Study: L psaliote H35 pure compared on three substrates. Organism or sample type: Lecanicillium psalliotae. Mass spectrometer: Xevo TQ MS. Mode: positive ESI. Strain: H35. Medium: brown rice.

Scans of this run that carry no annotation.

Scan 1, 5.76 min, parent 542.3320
<peaks>
102.0900 2.3;
123.1153 6.1;
124.1193 3.1;
283.2623 14.2;
284.2646 16.5;
285.2708 3.1;
301.2929 2.3;
340.3202 50.6;
341.3227 100.0;
342.3246 18.4;
366.3344 2.3;
367.3388 5.0;
483.2449 18.2;
484.2440 3.6;
484.2658 2.6;
540.4182 3.4;
542.3304 10.4
</peaks>

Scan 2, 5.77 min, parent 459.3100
<peaks>
95.0870 6.3;
177.1008 7.5;
245.1599 7.9;
247.1796 100.0;
248.1863 11.7;
263.1620 12.7;
411.3008 13.2;
412.2992 6.8;
427.2875 5.6;
429.3108 24.7;
430.3123 12.2;
441.2976 11.8;
441.3232 8.6;
441.3429 5.2;
443.2852 7.6;
443.3257 51.7;
444.3282 10.1;
459.3103 30.4
</peaks>

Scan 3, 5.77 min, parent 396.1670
<peaks>
195.0545 9.2;
209.1054 3.9;
210.0909 23.5;
211.0946 3.2;
222.0783 16.6;
237.1015 99.3;
238.1039 17.4;
251.1176 12.0;
252.1199 3.1;
255.1108 15.2;
265.0964 100.0;
266.0988 19.8;
269.1275 2.9;
279.1115 18.0;
280.1118 4.2;
283.1081 9.0;
350.1853 44.9;
351.1877 12.2
</peaks>

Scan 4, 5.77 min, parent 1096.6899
<peaks>
235.9523 9.8;
306.9796 7.2;
427.0738 7.4;
501.2036 14.6;
522.1082 11.2;
554.1326 7.5;
629.2401 8.7;
640.2200 7.5;
707.3189 8.9;
920.3991 17.3;
935.4730 17.0;
948.4158 8.0;
966.4482 7.6;
967.4284 11.3;
983.4259 10.1;
1077.4794 100.0;
1078.4712 94.5;
1079.4884 42.5
</peaks>

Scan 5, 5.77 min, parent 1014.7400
<peaks>
491.2003 18.7;
509.2203 20.9;
659.3818 23.8;
838.4846 33.5;
839.4844 18.4;
865.5001 43.9;
866.4893 35.6;
883.5135 28.1;
884.4984 21.6;
884.5273 24.0;
901.5137 62.3;
902.5309 16.5;
983.5613 43.5;
984.5716 21.7;
995.5584 39.1;
996.5515 100.0;
997.5488 79.5;
998.5455 34.0
</peaks>

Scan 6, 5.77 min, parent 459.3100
<peaks>
177.1027 9.8;
236.1470 6.9;
245.1558 10.9;
247.1783 63.9;
248.1842 7.9;
261.1525 6.6;
263.1638 10.3;
418.1691 6.7;
423.3275 6.5;
429.3097 17.8;
441.3080 13.6;
441.3390 6.9;
442.3032 5.3;
442.3468 5.7;
443.2899 7.3;
443.3272 24.6;
444.3373 11.0;
459.3166 100.0
</peaks>

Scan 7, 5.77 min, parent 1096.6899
<peaks>
196.1234 14.3;
427.2893 13.3;
512.1017 16.6;
563.1591 19.8;
605.1113 16.4;
657.2681 19.4;
738.2195 18.8;
855.4098 17.2;
903.4761 12.9;
947.4252 14.3;
948.4099 22.7;
965.4338 21.2;
1059.4559 26.6;
1077.4797 100.0;
1078.4746 97.0;
1078.9160 17.4;
1079.4520 27.5;
1079.4899 31.3
</peaks>

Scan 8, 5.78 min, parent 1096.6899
<peaks>
194.0810 18.1;
282.0212 22.4;
542.3341 18.1;
598.2641 17.4;
611.2453 18.3;
638.2142 20.6;
643.2385 16.0;
763.3091 18.7;
788.3187 27.0;
800.4402 24.0;
965.4429 29.3;
1077.4601 94.4;
1077.4993 100.0;
1078.4673 74.9;
1078.5037 43.3;
1079.4775 26.5;
1079.5078 75.7;
1081.4819 20.3
</peaks>

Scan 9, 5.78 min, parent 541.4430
<peaks>
102.0911 2.1;
123.1170 5.5;
283.2629 19.2;
284.2658 4.5;
340.3211 100.0;
341.3240 34.2;
342.3264 3.8;
366.3354 3.8
</peaks>

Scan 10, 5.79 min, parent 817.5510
<peaks>
389.1769 100.0;
390.1815 17.8;
391.2410 6.7;
407.2983 4.7;
451.2620 5.4;
557.2897 5.9;
617.3088 37.6;
618.3112 8.2;
655.4002 6.0;
757.4310 43.1;
758.4348 15.9;
759.4342 6.2
</peaks>

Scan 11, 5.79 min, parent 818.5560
<peaks>
203.0475 3.1;
227.1272 3.0;
228.1272 2.8;
345.2608 3.5;
389.1777 100.0;
390.1782 18.4;
391.1768 3.0;
391.2411 6.2;
407.2928 5.1;
425.3009 3.8;
451.2660 5.4;
557.2944 5.8;
617.3132 31.1;
618.3134 8.7;
655.4038 2.9;
757.4315 28.2;
758.4366 18.0;
759.4431 3.7
</peaks>

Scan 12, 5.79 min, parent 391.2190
<peaks>
349.1447 100.0;
351.1601 60.8;
375.3010 38.3;
376.2992 35.3
</peaks>

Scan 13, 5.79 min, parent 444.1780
<peaks>
195.0546 19.2;
196.0567 2.8;
222.0769 3.5;
224.1058 13.7;
236.0943 17.5;
237.0950 3.2;
247.1791 6.9;
251.1167 97.5;
252.1193 18.7;
253.1256 4.0;
269.1266 14.6;
279.1112 100.0;
280.1156 15.8;
297.1217 17.0;
298.1244 3.4;
398.1853 23.1;
399.1913 6.6;
404.2821 2.8
</peaks>

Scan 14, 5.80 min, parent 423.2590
<peaks>
159.1156 34.2;
173.0998 33.5;
269.1372 100.0;
352.3042 30.1;
362.2854 66.9;
363.2844 28.5;
373.2467 39.8;
377.2801 33.9;
380.2994 72.3;
387.2693 36.3;
393.2612 30.2;
395.2911 31.0;
404.2637 30.0;
404.2832 75.8;
405.2718 84.9;
406.2793 31.3;
407.2548 32.3;
407.2914 68.3
</peaks>

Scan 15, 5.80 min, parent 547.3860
<peaks>
291.1703 4.8;
395.3037 12.4;
413.3134 44.5;
414.3181 11.6;
429.3101 14.7;
431.3246 4.3;
437.3139 7.2;
455.3240 51.2;
456.3274 13.8;
457.3056 59.5;
458.3046 13.3;
473.3349 19.5;
474.3366 5.9;
487.3496 9.4;
488.3494 4.1;
529.3614 100.0;
530.3636 33.5;
531.3395 7.2
</peaks>

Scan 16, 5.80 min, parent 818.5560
<peaks>
288.1180 7.5;
369.2721 15.8;
389.1742 100.0;
390.1704 7.3;
390.1904 15.3;
407.2890 11.2;
407.3034 21.7;
408.3048 7.1;
425.3050 22.2;
451.2809 7.6;
491.3818 6.4;
498.3754 6.9;
573.1436 7.7;
617.3094 19.4;
618.3120 15.1;
757.4287 18.2;
758.4330 13.5;
818.5668 8.4
</peaks>

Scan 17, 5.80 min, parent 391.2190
<peaks>
187.1172 22.2;
197.1302 20.5;
199.1080 30.6;
213.1280 21.2;
215.1396 25.8;
224.1543 20.8;
235.0535 28.2;
239.1415 24.4;
249.1603 32.6;
261.1589 30.0;
267.1774 23.3;
282.1819 22.1;
316.2025 35.6;
344.3305 20.3;
347.1866 25.7;
350.1511 27.9;
351.1524 24.7;
375.1733 100.0
</peaks>

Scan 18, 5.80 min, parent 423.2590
<peaks>
255.1766 17.0;
269.1414 26.7;
277.1476 16.4;
283.1687 31.0;
335.2041 17.8;
353.2051 16.6;
364.2436 30.1;
365.2780 17.8;
374.2560 18.5;
377.2800 18.3;
380.2993 16.6;
395.2940 27.2;
404.3445 21.4;
405.2741 100.0;
406.2827 29.8;
407.2624 22.8;
407.2883 55.5;
408.3481 28.4
</peaks>

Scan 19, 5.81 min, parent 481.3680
<peaks>
144.1020 23.3;
145.1049 1.9;
162.1122 2.4;
200.1275 2.8;
393.2984 4.1;
394.3029 1.3;
436.3771 8.1;
437.3806 2.9;
481.3712 100.0
</peaks>

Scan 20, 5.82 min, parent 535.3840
<peaks>
176.0933 2.4;
177.0996 5.2;
245.1648 7.3;
247.1801 100.0;
248.1834 15.8;
411.2995 8.6;
413.3126 4.0;
429.3062 2.3;
443.3239 27.1;
444.3307 10.5;
461.3362 7.4;
485.3272 4.0;
497.2856 3.8;
503.3460 38.9;
504.3496 14.8;
505.3460 5.7;
517.3623 19.5;
518.3643 7.2
</peaks>

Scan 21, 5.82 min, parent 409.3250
<peaks>
119.0891 7.9;
124.1128 6.9;
154.1223 11.7;
170.1152 10.1;
200.1272 21.8;
214.1415 8.4;
254.1923 12.6;
332.3381 6.7;
334.3450 5.3;
344.3290 20.8;
345.3333 12.3;
362.3411 44.5;
363.3421 21.5;
378.3302 49.2;
379.3390 11.0;
390.3350 100.0;
391.3378 41.2;
392.3526 6.1
</peaks>

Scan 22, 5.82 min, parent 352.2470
<peaks>
131.0859 38.5;
164.9715 85.5;
172.0723 57.0;
199.1107 63.0;
205.0482 49.8;
222.0908 47.1;
223.0716 42.6;
223.0914 43.2;
243.1432 67.7;
294.0696 67.7;
297.1838 100.0;
308.1877 73.0;
309.1512 58.6;
314.1571 54.1;
317.1863 43.1;
333.1898 39.8;
334.1662 44.4;
338.0772 44.2
</peaks>

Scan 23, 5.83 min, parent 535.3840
<peaks>
184.0755 10.6;
247.1792 100.0;
248.1818 7.3;
280.1790 7.2;
328.1595 8.6;
337.1606 7.6;
411.3044 9.2;
413.3090 13.6;
414.3201 8.9;
443.3130 10.4;
443.3315 13.3;
461.3340 7.1;
485.3397 9.5;
495.2624 10.7;
503.3440 39.4;
504.3458 18.9;
517.3442 12.7;
517.3735 13.1
</peaks>

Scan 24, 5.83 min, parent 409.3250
<peaks>
124.1141 9.2;
170.1168 8.7;
200.1271 17.0;
201.1281 4.3;
214.1410 7.4;
247.2411 5.8;
254.1917 8.8;
259.2367 7.8;
276.2666 4.3;
332.3303 5.6;
340.1947 4.7;
344.3307 15.2;
362.3402 50.6;
363.3446 12.4;
378.3329 43.3;
379.3361 10.7;
390.3345 100.0;
391.3360 28.8
</peaks>

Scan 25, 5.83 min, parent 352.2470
<peaks>
138.0892 56.3;
145.1031 25.8;
196.0629 56.6;
228.1451 21.8;
235.1370 55.5;
239.1456 28.6;
252.1138 50.0;
254.1239 27.4;
265.0871 100.0;
277.1898 22.1;
279.1287 26.8;
280.1093 30.7;
309.1162 29.0;
311.1100 24.2;
318.0867 25.4;
318.7581 23.0;
335.2123 59.9;
337.1736 23.0
</peaks>

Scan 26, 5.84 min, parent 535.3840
<peaks>
205.1201 16.7;
247.1764 100.0;
248.1845 25.6;
315.1966 13.1;
391.2468 13.7;
430.2055 12.9;
441.6913 12.0;
443.3230 24.4;
449.2618 14.8;
461.3590 12.3;
493.2692 12.3;
495.2601 14.1;
495.2967 16.0;
497.2993 15.4;
503.3447 38.0;
517.3456 30.5;
518.3055 20.3;
518.3647 12.3
</peaks>

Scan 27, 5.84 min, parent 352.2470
<peaks>
162.0984 38.5;
168.0628 37.3;
169.0145 35.8;
195.0517 53.5;
196.0549 100.0;
224.0979 34.5;
240.0916 32.7;
252.1153 57.7;
253.0742 37.3;
279.1054 38.5;
279.1208 37.0;
280.1066 55.6;
280.1190 70.1;
283.0514 34.5;
295.1805 40.8;
300.1010 36.8;
336.2127 38.1;
338.1132 36.8
</peaks>

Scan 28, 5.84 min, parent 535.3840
<peaks>
108.0464 13.3;
247.1795 100.0;
248.1893 12.9;
260.1538 17.4;
338.3033 18.0;
378.1380 15.6;
384.1355 14.2;
442.1193 19.6;
460.3115 18.0;
478.2574 23.5;
485.2101 15.7;
495.2580 18.1;
495.2863 14.6;
497.2911 24.3;
503.3480 25.2;
506.3409 13.0;
517.3592 28.4;
535.3835 36.5
</peaks>

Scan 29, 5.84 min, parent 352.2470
<peaks>
147.1192 16.7;
161.1327 16.1;
195.0505 44.3;
196.0594 100.0;
238.1030 19.1;
244.1012 24.4;
251.1043 16.3;
251.1160 57.3;
252.1199 95.5;
253.1245 22.0;
270.1287 29.8;
280.1166 75.6;
281.0786 22.0;
281.1210 15.4;
289.2061 19.2;
312.1003 27.8;
313.1709 16.2;
338.0898 21.1
</peaks>

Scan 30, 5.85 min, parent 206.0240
<peaks>
167.0595 100.0
</peaks>
